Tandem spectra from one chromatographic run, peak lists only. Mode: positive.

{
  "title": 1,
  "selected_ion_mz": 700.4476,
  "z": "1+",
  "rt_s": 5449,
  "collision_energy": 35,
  "peak_list": [[227.084, 122], [325.202, 166], [341.347, 255], [359.170, 1000], [399.249, 184], [516.895, 171], [520.351, 243], [521.099, 270], [527.448, 127], [533.157, 179], [535.460, 113], [551.731, 115], [553.718, 162], [569.311, 177], [583.358, 104], [595.270, 206], [682.586, 896], [683.469, 496]]
}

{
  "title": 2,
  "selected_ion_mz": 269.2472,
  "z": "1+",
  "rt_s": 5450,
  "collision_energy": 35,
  "peak_list": [[143.079, 47], [157.096, 33], [171.118, 75], [185.118, 110], [199.114, 94], [213.061, 61], [233.142, 225], [251.237, 1000]]
}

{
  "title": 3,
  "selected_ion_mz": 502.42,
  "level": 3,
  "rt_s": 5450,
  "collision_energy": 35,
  "peak_list": [[181.083, 21], [283.683, 23], [307.318, 40], [443.293, 1000], [444.413, 281]]
}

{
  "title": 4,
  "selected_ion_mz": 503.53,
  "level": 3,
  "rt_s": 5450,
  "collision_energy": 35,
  "peak_list": [[320.196, 25], [443.192, 69], [444.415, 1000]]
}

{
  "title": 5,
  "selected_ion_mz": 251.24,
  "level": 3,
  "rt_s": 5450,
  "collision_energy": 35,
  "peak_list": [[82.949, 22], [108.977, 37], [123.055, 39], [136.945, 29], [149.007, 42], [223.150, 26], [233.288, 1000]]
}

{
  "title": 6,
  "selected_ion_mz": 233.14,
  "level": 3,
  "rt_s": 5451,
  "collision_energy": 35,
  "peak_list": [[80.823, 109], [109.054, 150], [120.558, 132], [135.130, 741], [136.873, 58], [149.204, 327], [163.090, 1000], [164.889, 146], [177.142, 373], [191.110, 241], [205.465, 46]]
}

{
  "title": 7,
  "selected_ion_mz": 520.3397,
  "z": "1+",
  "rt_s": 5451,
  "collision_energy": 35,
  "peak_list": [[183.968, 165], [502.422, 1000]]
}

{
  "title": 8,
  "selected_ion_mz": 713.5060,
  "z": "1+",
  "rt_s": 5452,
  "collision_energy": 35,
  "peak_list": [[344.133, 148], [370.191, 49], [483.202, 152], [539.188, 20], [578.321, 25], [596.420, 1000], [646.854, 23], [695.287, 433]]
}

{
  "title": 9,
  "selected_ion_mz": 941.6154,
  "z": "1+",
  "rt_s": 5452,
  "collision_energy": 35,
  "peak_list": [[336.389, 203], [345.191, 241], [655.846, 200], [695.464, 1000], [783.499, 42], [806.259, 153], [807.608, 251], [923.608, 137]]
}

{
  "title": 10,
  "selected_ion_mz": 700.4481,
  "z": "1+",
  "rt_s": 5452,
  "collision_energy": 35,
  "peak_list": [[309.369, 175], [353.359, 180], [358.962, 1000], [403.286, 252], [433.305, 149], [437.490, 274], [455.018, 144], [476.297, 236], [499.406, 205], [520.752, 478], [559.484, 193], [596.362, 222], [626.689, 139], [640.091, 795], [669.930, 354], [673.683, 187], [681.947, 330], [682.967, 450]]
}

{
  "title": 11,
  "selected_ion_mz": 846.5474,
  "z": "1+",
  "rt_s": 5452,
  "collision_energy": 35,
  "peak_list": [[306.286, 141], [407.350, 132], [473.311, 117], [503.358, 123], [526.461, 209], [597.566, 158], [599.199, 123], [624.299, 285], [665.341, 125], [690.729, 173], [697.266, 153], [717.363, 119], [731.404, 147], [747.709, 918], [799.537, 309], [800.560, 679], [827.953, 788], [828.635, 1000]]
}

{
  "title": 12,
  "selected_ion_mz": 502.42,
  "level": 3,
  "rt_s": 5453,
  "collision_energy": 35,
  "peak_list": [[307.281, 25], [443.295, 1000]]
}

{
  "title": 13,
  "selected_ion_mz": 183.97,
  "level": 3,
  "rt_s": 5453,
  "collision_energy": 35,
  "peak_list": [[59.997, 278], [85.872, 1000], [124.968, 520], [166.196, 176]]
}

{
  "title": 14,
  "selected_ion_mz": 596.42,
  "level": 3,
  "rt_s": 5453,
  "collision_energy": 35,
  "peak_list": [[161.268, 63], [245.454, 56], [352.559, 22], [370.253, 101], [465.464, 62], [483.214, 1000], [568.402, 40]]
}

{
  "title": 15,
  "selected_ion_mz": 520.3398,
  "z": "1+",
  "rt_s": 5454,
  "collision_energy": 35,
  "peak_list": [[183.978, 158], [502.396, 1000]]
}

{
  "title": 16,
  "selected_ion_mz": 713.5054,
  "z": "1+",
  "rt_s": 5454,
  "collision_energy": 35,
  "peak_list": [[227.103, 60], [309.264, 32], [344.104, 454], [362.343, 31], [369.986, 55], [410.266, 46], [483.155, 333], [564.290, 36], [566.016, 70], [571.352, 21], [595.796, 311], [596.423, 1000], [615.172, 79], [641.028, 40], [694.928, 240], [695.571, 412], [704.094, 46]]
}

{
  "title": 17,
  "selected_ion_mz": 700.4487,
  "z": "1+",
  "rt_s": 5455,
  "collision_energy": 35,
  "peak_list": [[359.138, 623], [413.224, 53], [418.133, 63], [478.367, 59], [485.405, 80], [558.532, 57], [569.356, 70], [570.474, 130], [600.908, 131], [630.212, 75], [638.412, 52], [640.480, 70], [655.198, 68], [664.149, 173], [665.617, 275], [682.332, 1000], [683.292, 313], [692.298, 141]]
}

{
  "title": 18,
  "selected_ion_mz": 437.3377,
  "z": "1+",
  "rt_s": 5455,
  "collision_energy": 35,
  "peak_list": [[175.093, 176], [280.332, 29], [359.443, 61], [377.414, 292], [391.266, 35], [419.365, 1000], [428.164, 20]]
}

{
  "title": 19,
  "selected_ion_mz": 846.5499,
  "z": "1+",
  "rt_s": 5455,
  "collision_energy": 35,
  "peak_list": [[279.110, 249], [504.248, 307], [538.377, 298], [568.753, 333], [615.655, 603], [665.416, 419], [674.720, 660], [724.404, 249], [746.750, 243], [755.716, 385], [756.708, 299], [799.626, 501], [800.497, 467], [802.418, 679], [810.972, 298], [812.648, 1000], [828.529, 927], [829.513, 476]]
}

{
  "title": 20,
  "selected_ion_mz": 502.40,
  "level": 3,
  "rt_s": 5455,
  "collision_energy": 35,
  "peak_list": [[319.099, 28], [443.382, 1000]]
}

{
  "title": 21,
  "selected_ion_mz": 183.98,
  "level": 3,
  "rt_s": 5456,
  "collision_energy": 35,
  "peak_list": [[85.965, 1000], [121.082, 103], [124.896, 254], [166.197, 84]]
}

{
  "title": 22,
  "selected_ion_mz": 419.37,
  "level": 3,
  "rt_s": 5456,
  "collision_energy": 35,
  "peak_list": [[264.310, 61], [280.334, 76], [343.112, 35], [359.332, 371], [373.552, 67], [377.343, 1000], [391.234, 112], [401.522, 65]]
}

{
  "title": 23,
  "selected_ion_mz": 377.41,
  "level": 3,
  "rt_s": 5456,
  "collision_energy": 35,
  "peak_list": [[115.005, 1000], [117.177, 157], [136.990, 81], [180.665, 109], [263.346, 99], [293.417, 563], [312.988, 79], [331.213, 99], [348.521, 359], [359.346, 959]]
}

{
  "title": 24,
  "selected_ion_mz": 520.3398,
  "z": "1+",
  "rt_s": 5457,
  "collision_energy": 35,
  "peak_list": [[184.092, 177], [502.415, 1000]]
}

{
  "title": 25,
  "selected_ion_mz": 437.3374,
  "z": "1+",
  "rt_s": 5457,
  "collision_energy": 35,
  "peak_list": [[175.003, 162], [280.260, 21], [377.391, 311], [419.277, 1000]]
}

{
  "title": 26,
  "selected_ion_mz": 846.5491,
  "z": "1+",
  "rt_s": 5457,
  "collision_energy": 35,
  "peak_list": [[547.788, 143], [585.421, 107], [598.657, 136], [635.166, 106], [688.674, 238], [699.305, 141], [714.761, 183], [747.513, 179], [757.647, 109], [765.723, 253], [770.543, 150], [782.129, 112], [802.927, 283], [810.130, 167], [811.690, 269], [827.382, 220], [828.625, 1000], [837.230, 260]]
}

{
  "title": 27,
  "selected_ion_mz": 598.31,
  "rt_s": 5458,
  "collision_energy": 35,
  "peak_list": [[337.408, 27], [398.260, 38], [426.249, 1000], [427.368, 80]]
}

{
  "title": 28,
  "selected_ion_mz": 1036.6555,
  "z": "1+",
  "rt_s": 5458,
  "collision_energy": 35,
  "peak_list": [[441.351, 85], [465.195, 49], [554.184, 48], [560.248, 47], [578.329, 138], [659.219, 70], [667.564, 72], [677.328, 173], [685.554, 1000], [774.524, 48], [792.360, 163], [877.414, 75], [904.851, 45], [905.553, 282], [1000.650, 90], [1008.488, 74], [1017.845, 41], [1018.516, 639]]
}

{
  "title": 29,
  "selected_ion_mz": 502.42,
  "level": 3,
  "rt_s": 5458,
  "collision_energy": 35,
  "peak_list": [[163.054, 30], [263.209, 30], [443.292, 1000]]
}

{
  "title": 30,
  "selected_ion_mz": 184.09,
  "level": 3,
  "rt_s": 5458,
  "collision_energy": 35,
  "peak_list": [[59.910, 74], [85.993, 1000], [125.027, 402], [166.243, 32]]
}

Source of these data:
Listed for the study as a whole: food metagenome, blank sample
Acquired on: LTQ-FT (Thermo Fisher Scientific)
Sample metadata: organism: food metagenome; food: Natto
Project: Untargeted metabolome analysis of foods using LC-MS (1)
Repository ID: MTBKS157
